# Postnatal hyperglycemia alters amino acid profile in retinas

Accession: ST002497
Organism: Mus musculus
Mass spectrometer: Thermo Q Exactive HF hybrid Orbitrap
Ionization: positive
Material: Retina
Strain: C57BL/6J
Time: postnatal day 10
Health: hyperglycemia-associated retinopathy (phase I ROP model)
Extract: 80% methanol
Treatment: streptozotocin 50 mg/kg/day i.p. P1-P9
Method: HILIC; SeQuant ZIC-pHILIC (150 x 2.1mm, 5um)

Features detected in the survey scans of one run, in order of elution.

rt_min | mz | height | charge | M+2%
12.53 | 97.9919 | 8.6e4 | - | -
12.55 | 231.0262 | 1.1e5 | - | -
12.55 | 257.0741 | 5.6e4 | - | -
12.55 | 263.0304 | 4.9e4 | - | -
12.55 | 187.0711 | 4.7e4 | - | -
12.58 | 185.9901 | 1.4e5 | - | -
12.58 | 156.1124 | 8.9e4 | - | -
12.58 | 241.9852 | 7.1e4 | - | -
12.58 | 273.1189 | 6.8e4 | - | -
12.58 | 233.0266 | 5.5e4 | - | -
12.58 | 304.0999 | 4.5e4 | - | -
12.60 | 205.0347 | 1.9e5 | - | -
12.60 | 136.0619 | 1.5e5 | - | -
12.60 | 327.0088 | 1.0e5 | - | -
12.60 | 148.0716 | 4.7e4 | - | -
12.63 | 277.1390 | 4.8e5 | 1 | -
12.63 | 171.1491 | 4.3e5 | - | -
12.63 | 134.0812 | 4.1e5 | 1 | -
12.63 | 106.0867 | 3.0e5 | - | -
12.63 | 270.1002 | 2.9e5 | - | -
12.63 | 343.0120 | 1.9e5 | - | -
12.63 | 382.0676 | 8.8e4 | - | -
12.63 | 257.1526 | 7.8e4 | - | -
12.63 | 364.9940 | 5.5e4 | - | -
12.63 | 561.1976 | 3.9e4 | - | -
12.63 | 468.0288 | 3.9e4 | - | -
12.65 | 142.0564 | 2.2e5 | - | -
12.65 | 446.0464 | 2.0e5 | - | -
12.65 | 184.1175 | 1.5e5 | - | -
12.65 | 466.0208 | 9.9e4 | - | -
12.65 | 587.0660 | 6.7e4 | - | -
12.65 | 523.0870 | 4.7e4 | - | -
12.65 | 175.1239 | 4.3e4 | - | -
12.65 | 158.0559 | 3.9e4 | - | -
12.67 | 141.9956 | 2.7e5 | - | -
12.67 | 325.0921 | 2.0e5 | 1 | -
12.67 | 292.1136 | 7.7e4 | - | -
12.67 | 706.1029 | 7.3e4 | - | -
12.67 | 505.2365 | 6.9e4 | - | -
12.67 | 347.1669 | 4.9e4 | - | -
